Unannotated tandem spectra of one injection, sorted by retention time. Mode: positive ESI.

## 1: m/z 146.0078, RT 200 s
70.958:14 78.993:12 86.993:24 87.905:18 90.915:10 90.948:11 95.009:100 95.995:52 97.005:13 98.030:10 99.007:12 102.950:16 104.015:26 108.956:9 114.986:15 116.911:14 116.973:13 118.911:12 124.935:7 125.011:18 135.926:13 136.916:22 138.931:5

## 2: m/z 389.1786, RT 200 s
105.069:53 107.086:19 119.030:16 119.086:26 121.101:30 128.034:30 133.102:19 134.981:28 135.119:22 149.133:26 152.989:33 154.944:30 157.090:19 171.077:24 175.149:20 190.969:36 221.085:16 223.144:16 232.141:18 235.127:19 241.153:40 250.162:58 250.969:30 259.160:41 265.109:17 271.157:45 272.153:40 280.160:31 281.158:100 282.162:22 302.158:40 311.152:16 313.136:26 327.141:20 353.185:17 377.188:18

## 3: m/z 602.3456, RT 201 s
121.101:26 137.927:13 147.117:13 187.124:16 187.150:21 189.165:21 201.166:13 226.147:20 241.960:18 250.160:15 268.168:31 281.153:21 315.166:14 366.246:13 429.239:14 441.238:15 459.243:28 463.282:15 484.328:14 493.319:13 499.299:16 507.289:36 514.303:15 515.322:34 515.820:14 525.242:13 525.318:33 526.142:19 527.334:30 543.303:100 544.293:16 561.317:29 562.303:13 563.336:16 563.827:14 597.340:21

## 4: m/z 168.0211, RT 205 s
78.002:8 78.014:11 79.001:7 80.001:10 86.013:6 88.010:5 90.011:11 91.926:5 91.984:11 92.994:11 95.010:23 97.007:9 99.013:5 100.000:99 101.004:41 101.998:63 102.127:5 102.969:15 102.997:8 103.107:8 104.022:7 108.018:100 109.006:74 110.008:8 111.003:37 111.057:9 115.886:7 116.046:6 117.021:12 133.994:7 138.020:68 138.991:30 140.001:6

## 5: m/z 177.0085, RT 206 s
76.998:4 86.003:31 87.000:12 87.997:9 89.929:2 91.053:8 95.009:100 95.974:3 96.003:31 97.003:12 103.992:3 104.014:59 105.011:14 106.010:6 107.001:4 107.997:5 108.996:11 110.001:2 116.006:19 117.004:21 118.001:6 119.049:3 125.011:15 126.009:12 137.006:3 138.980:2 146.006:5 147.008:4

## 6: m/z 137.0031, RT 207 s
76.998:12 77.973:3 77.986:20 78.989:4 86.001:36 86.992:60 87.016:2 87.094:2 87.983:3 87.998:2 88.999:2 94.988:5 95.009:100 95.999:50 97.005:7 98.991:4 99.006:6 102.954:8 104.014:43 116.006:4 125.012:7

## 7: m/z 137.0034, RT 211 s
74.011:8 76.998:31 77.989:33 80.013:8 85.912:4 85.983:5 86.003:31 86.992:100 87.013:6 87.930:6 87.997:7 92.951:4 95.008:91 95.999:74 97.005:11 98.985:5 99.008:11 102.953:13 104.015:73 109.989:3 116.007:16 118.001:4 124.871:4 125.011:15 125.149:2

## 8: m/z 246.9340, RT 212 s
90.902:21 91.051:3 97.063:3 108.916:7 123.012:6 124.999:14 125.973:5 126.924:15 127.974:3 135.929:4 140.996:11 143.011:37 143.983:20 144.020:3 144.935:5 150.943:4 151.902:3 152.051:4 152.986:3 153.895:37 155.889:3 159.006:59 161.015:5 168.884:2 168.918:48 168.992:22 170.912:3 171.907:75 173.898:7 186.928:100 186.977:6 187.004:55 189.918:15 204.938:7 205.037:3 229.074:3

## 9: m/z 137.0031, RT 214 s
76.998:9 77.037:3 77.986:26 80.996:3 86.003:18 86.095:3 86.991:35 87.991:4 95.009:100 95.998:48 96.858:2 97.002:14 104.015:31 105.004:4 106.998:2 108.009:4 113.021:3 116.005:15 118.000:3 120.965:12 125.007:3 126.943:2

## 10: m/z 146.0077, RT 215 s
69.935:22 71.928:19 72.935:49 73.934:29 77.981:73 86.003:100 86.960:28 86.994:26 87.991:19 90.945:72 91.949:23 93.942:38 95.009:98 95.999:69 96.994:42 99.007:41 102.955:24 104.017:35 106.924:15 107.946:7 108.959:16 109.959:25 116.004:77 116.906:27 118.935:34 124.935:9 125.011:9 128.949:16 134.926:33 135.915:12 136.920:23 136.941:7

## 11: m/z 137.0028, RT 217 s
71.008:5 74.975:3 75.981:3 77.987:30 78.013:6 78.994:4 79.020:4 79.987:7 86.003:45 86.992:100 87.045:3 87.110:4 87.926:3 87.980:5 87.997:7 90.118:3 90.944:3 95.008:87 95.998:82 97.003:20 102.954:3 104.014:53 105.939:3 107.002:4 107.990:3 108.011:8 116.006:22 118.941:6 120.960:4 125.011:11

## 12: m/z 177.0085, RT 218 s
76.996:3 77.990:4 86.003:24 86.997:10 87.995:9 91.055:3 95.009:100 96.006:23 97.005:16 99.990:3 104.015:48 105.015:7 106.011:3 107.995:3 108.995:3 116.007:19 117.005:14 118.001:8 125.012:12 126.011:6 146.009:4 147.006:4

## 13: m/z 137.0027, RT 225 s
74.011:5 77.986:40 78.031:4 86.004:59 86.079:3 86.105:5 86.949:11 86.992:96 87.993:8 88.965:3 89.065:6 91.990:6 95.008:84 95.069:2 95.999:100 96.038:4 97.006:6 101.006:3 102.954:6 104.014:71 107.001:3 107.988:7 108.012:5 116.007:14 117.996:5 118.947:3 121.989:2 125.016:6

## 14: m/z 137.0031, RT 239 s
72.901:3 74.011:4 74.974:3 77.987:19 78.989:8 79.023:4 80.010:5 86.001:11 86.885:3 86.993:64 87.925:2 87.995:3 88.985:3 91.943:3 95.010:100 95.074:5 95.999:66 99.005:4 104.014:59 108.010:8 108.956:4 109.008:4 116.009:3 117.955:5 120.961:6 125.009:2

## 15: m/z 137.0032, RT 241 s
72.988:6 77.001:18 77.985:24 78.062:6 78.079:4 86.003:30 86.991:87 87.929:2 87.974:5 87.997:22 88.977:4 94.982:5 95.008:37 96.000:100 97.006:6 99.005:15 103.991:8 104.014:29 105.019:7 107.991:8 116.010:17 125.012:6

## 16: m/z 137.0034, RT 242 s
76.997:15 77.073:14 77.987:52 80.959:7 86.003:15 86.991:72 88.002:8 90.028:3 91.984:9 95.009:100 95.999:46 97.004:7 104.016:17 105.000:13 106.997:11 116.007:16 116.995:7 125.021:7

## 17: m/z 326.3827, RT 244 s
137.925:1 138.934:1 146.940:1 148.929:1 169.918:1 170.922:2 176.071:1 184.214:2 186.192:1 186.223:18 186.924:1 187.225:3 188.961:1 269.171:1 310.311:1 323.813:1 326.378:100

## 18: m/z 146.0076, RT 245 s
77.991:73 82.065:23 86.990:74 95.010:100 96.000:94 98.952:23 103.996:25 104.014:41 118.907:32 130.045:17

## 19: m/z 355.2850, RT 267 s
79.011:5 93.036:4 95.011:4 105.067:3 110.958:4 125.961:4 133.980:5 136.973:3 148.089:3 191.957:5 193.914:4 194.899:4 274.879:3 277.951:6 279.097:2 290.818:3 296.287:2 305.205:3 308.861:3 308.902:4 310.305:3 313.298:2 314.298:2 331.301:2 332.301:4 338.152:5 355.282:100

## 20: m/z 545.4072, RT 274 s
77.005:1 81.067:1 82.065:1 93.069:2 100.082:1 119.086:1 121.102:1 135.113:1 137.130:1 149.138:1 150.126:1 175.976:1 189.162:1 203.047:1 209.083:1 238.917:1 280.214:1 301.201:1 303.993:1 341.128:1 349.191:1 454.888:1 456.327:1 528.478:2 529.316:1 545.404:100

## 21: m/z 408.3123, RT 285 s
107.962:10 108.041:15 123.066:8 143.982:10 152.955:17 164.108:19 178.121:37 202.030:7 206.142:6 206.162:14 221.179:30 248.164:23 250.148:6 250.179:100 251.177:5 251.202:6 266.178:24 272.819:11 285.090:9 297.804:8 332.855:6 362.293:10 363.767:4 390.279:13

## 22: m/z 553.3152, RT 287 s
73.026:3 73.046:3 79.014:3 147.117:4 167.058:3 173.012:2 175.012:5 185.998:3 195.057:2 225.045:11 251.000:7 251.047:83 252.048:11 255.230:3 255.908:2 285.011:5 299.059:4 307.109:63 308.112:10 325.115:7 355.086:4 363.101:3 363.172:100 364.177:8 371.088:3 381.180:3 419.123:2 419.235:53 419.299:2 420.241:8 475.301:37 476.307:10

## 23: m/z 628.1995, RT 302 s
73.045:20 91.057:33 149.045:8 167.054:18 168.059:3 207.033:8 223.064:72 224.067:10 225.043:100 226.043:21 227.040:10 266.998:12 268.976:6 281.055:12 282.055:4 283.029:16 285.010:63 286.007:14 287.007:5 297.083:17 299.061:89 300.062:16 301.062:8 303.021:10 341.019:4 355.070:86 356.071:26 357.069:8 359.030:22 360.029:7 371.101:48 372.102:15 373.083:7 429.089:14 430.090:4 445.120:10

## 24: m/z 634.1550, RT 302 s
125.060:1 169.018:1 178.023:1 184.890:1 223.067:2 225.062:1 232.997:1 254.300:1 281.057:1 284.826:1 299.082:1 301.057:1 302.018:1 302.063:2 306.111:1 338.965:1 342.136:1 343.948:1 357.065:3 359.051:1 366.017:1 391.298:1 392.011:1 395.283:1 399.487:1 431.081:1 466.883:1 475.135:1 480.931:2 497.400:1 512.921:1 567.071:1 587.511:1 626.405:1 631.444:1 634.152:100

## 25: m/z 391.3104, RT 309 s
77.004:4 79.020:2 91.054:1 93.006:2 99.063:1 101.045:1 104.056:1 115.061:1 116.054:1 117.071:1 127.074:1 137.931:2 140.106:1 149.024:15 150.026:2 163.104:2 189.007:1 217.201:1 250.178:1 284.317:1 291.238:2 295.273:1 315.285:1 331.182:1 345.225:1 391.306:100

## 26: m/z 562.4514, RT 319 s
282.316:100 283.322:11 298.254:3 298.310:89 299.313:15 322.312:6 544.436:3 562.449:77

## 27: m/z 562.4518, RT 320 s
282.316:100 283.318:18 298.311:13 562.449:49

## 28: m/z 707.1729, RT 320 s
73.046:1 164.095:1 167.059:1 225.037:1 226.075:1 227.033:1 227.067:1 254.980:1 287.014:1 299.077:1 301.051:1 332.122:1 335.188:1 339.254:1 346.005:1 357.073:1 358.072:1 359.075:1 361.030:1 361.997:1 371.171:1 372.111:1 373.099:1 433.090:1 448.132:1 495.320:1 520.658:1 619.731:1 620.983:1 691.178:1 694.532:1 707.171:100

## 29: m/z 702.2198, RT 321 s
73.045:24 91.058:40 149.045:7 164.096:6 167.056:32 223.064:37 224.065:5 225.045:95 226.045:25 227.040:7 243.058:4 266.993:6 268.978:8 281.052:14 283.030:12 285.011:54 286.009:13 287.007:6 297.085:12 298.082:6 299.063:89 300.064:25 301.071:10 341.022:11 355.072:100 356.069:25 357.071:10 359.029:50 360.030:7 361.025:5 371.101:52 372.104:10 373.083:10 429.094:39 430.085:7 445.118:18

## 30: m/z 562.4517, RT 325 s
85.099:2 131.087:2 147.081:1 157.098:2 159.120:2 201.127:3 247.128:2 281.052:1 282.316:65 283.319:12 298.311:15 299.314:3 310.309:2 562.449:100

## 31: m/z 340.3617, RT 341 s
71.086:4 88.071:2 95.050:1 100.075:3 102.093:7 108.088:3 116.108:2 117.962:3 128.108:4 144.137:2 214.161:2 217.045:2 242.250:1 257.272:1 270.266:3 297.334:1 340.358:100

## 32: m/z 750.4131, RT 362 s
331.147:5 333.070:2 487.186:3 693.353:12 694.352:4 695.349:3 709.384:100 710.387:33 711.386:27 712.385:3

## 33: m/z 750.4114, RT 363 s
269.098:2 331.144:5 387.209:2 471.148:2 653.325:2 693.352:12 694.353:6 695.354:4 709.385:100 710.392:36 711.302:2 711.386:29 712.396:4

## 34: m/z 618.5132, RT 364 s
115.964:3 123.116:2 133.090:4 145.064:2 146.819:3 151.104:2 156.988:4 162.999:2 218.080:2 218.921:4 236.865:2 242.981:2 255.130:3 297.077:3 338.380:92 339.386:4 352.402:4 354.313:2 354.372:100 355.376:13 378.366:5 478.874:2 573.366:2 618.513:90

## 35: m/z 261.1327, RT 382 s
82.942:4 91.980:5 105.069:4 115.965:4 116.971:2 122.063:6 123.044:3 133.982:4 137.094:4 147.080:3 152.068:5 152.987:2 153.959:4 154.955:5 156.946:7 161.094:5 164.968:4 170.974:5 170.997:15 172.955:4 172.991:4 173.100:9 179.987:3 187.004:4 187.920:4 192.965:6 194.014:6 202.955:3 203.098:3 206.119:4 210.884:5 214.986:4 220.168:3 237.879:5 251.908:5 261.131:100

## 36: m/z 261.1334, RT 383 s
74.933:4 78.999:3 86.882:4 97.076:3 102.941:4 107.047:5 116.972:4 119.088:3 119.939:6 128.059:5 130.951:7 131.051:8 132.057:4 132.934:4 133.066:3 133.976:10 152.981:5 155.063:4 156.962:11 161.094:3 170.995:20 171.104:4 173.959:4 175.993:5 177.093:3 181.994:4 184.905:3 189.007:4 194.011:9 198.961:3 202.972:6 210.880:4 217.024:4 245.154:4 251.896:5 261.130:100

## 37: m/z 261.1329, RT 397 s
81.878:2 91.052:3 92.062:3 92.950:3 104.912:4 107.967:3 108.951:6 119.050:4 122.063:3 129.073:4 136.958:3 142.080:3 146.076:5 152.986:11 154.945:3 164.978:4 170.995:3 172.958:2 180.988:3 189.092:6 194.011:8 216.154:3 222.082:3 225.273:3 228.897:3 232.964:2 238.007:2 246.155:4 247.016:4 248.789:2 256.894:5 261.131:100

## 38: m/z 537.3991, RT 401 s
80.951:2 90.976:3 106.954:2 120.055:2 128.956:1 132.987:3 140.071:1 158.971:1 172.118:1 176.064:1 193.004:2 197.008:1 226.956:1 228.042:1 229.164:1 267.095:1 281.296:2 281.758:2 282.286:10 283.279:4 291.799:1 333.198:1 341.122:2 343.041:2 354.815:1 355.820:2 380.043:1 381.798:2 453.329:2 489.160:2 490.812:4 493.165:1 507.882:2 518.030:1 531.198:1 537.396:100

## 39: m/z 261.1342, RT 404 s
102.945:4 104.061:2 107.969:3 119.050:8 119.088:4 121.966:6 122.061:8 122.939:2 124.968:3 135.079:3 142.954:4 145.068:5 151.108:3 154.948:4 154.981:2 164.943:3 170.997:12 173.075:5 175.998:3 178.082:4 178.944:5 188.145:4 189.091:4 194.015:12 201.066:4 203.996:4 204.102:3 210.883:5 217.155:3 245.150:2 256.895:5 261.131:100

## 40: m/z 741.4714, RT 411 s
251.046:5 307.111:4 327.079:17 328.083:2 363.174:4 383.140:36 384.147:11 439.203:54 440.210:14 495.267:98 496.272:24 497.278:4 551.331:55 552.334:16 607.393:77 608.396:19 663.457:100 664.385:2 664.458:38 665.463:6 685.444:9

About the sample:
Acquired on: Maxis II HD Bruker q-TOF
Run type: standard
Project: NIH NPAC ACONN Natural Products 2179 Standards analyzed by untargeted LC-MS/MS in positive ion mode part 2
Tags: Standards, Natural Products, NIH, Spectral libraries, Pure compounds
